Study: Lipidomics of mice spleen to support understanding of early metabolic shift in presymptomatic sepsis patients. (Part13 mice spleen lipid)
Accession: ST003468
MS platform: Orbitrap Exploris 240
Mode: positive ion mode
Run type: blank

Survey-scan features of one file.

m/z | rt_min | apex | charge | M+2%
488.301 | 0.06 | 6.6e4 | - | -
460.270 | 0.06 | 6.2e4 | - | -
415.212 | 0.27 | 7.1e4 | - | -
460.270 | 0.27 | 6.5e4 | - | -
488.302 | 0.27 | 5.4e4 | - | -
331.916 | 0.55 | 6.0e4 | - | -
371.241 | 0.57 | 2.1e5 | 1 | -
564.359 | 0.57 | 2.0e5 | - | -
608.386 | 0.57 | 1.9e5 | - | -
412.209 | 0.57 | 1.2e5 | - | -
214.141 | 0.57 | 1.2e5 | - | -
652.412 | 0.57 | 1.1e5 | - | -
278.893 | 0.57 | 9.1e4 | - | -
696.438 | 0.57 | 8.6e4 | - | -
291.142 | 0.57 | 7.5e4 | - | -
247.115 | 0.57 | 6.8e4 | - | -
335.126 | 0.57 | 5.1e4 | - | -
327.201 | 0.58 | 2.2e5 | - | -
362.926 | 0.58 | 2.1e5 | - | -
424.897 | 0.58 | 2.0e5 | - | -
305.157 | 0.58 | 1.9e5 | - | -
492.884 | 0.58 | 1.8e5 | - | -
317.138 | 0.58 | 1.8e5 | - | -
498.901 | 0.58 | 1.8e5 | - | -
257.101 | 0.58 | 1.6e5 | - | -
560.872 | 0.58 | 1.4e5 | - | -
235.119 | 0.58 | 1.4e5 | - | -
300.202 | 0.58 | 1.3e5 | - | -
628.859 | 0.58 | 1.3e5 | - | -
634.876 | 0.58 | 1.3e5 | - | -
325.173 | 0.58 | 1.2e5 | - | -
371.227 | 0.58 | 9.1e4 | - | -
267.131 | 0.58 | 8.8e4 | - | -
231.084 | 0.58 | 8.7e4 | - | -
275.110 | 0.58 | 8.7e4 | - | -
349.184 | 0.58 | 8.5e4 | - | -
1040.633 | 0.58 | 6.8e4 | - | -
316.212 | 0.58 | 6.2e4 | - | -
523.324 | 0.58 | 5.7e4 | - | -
300.895 | 0.58 | 5.3e4 | - | -
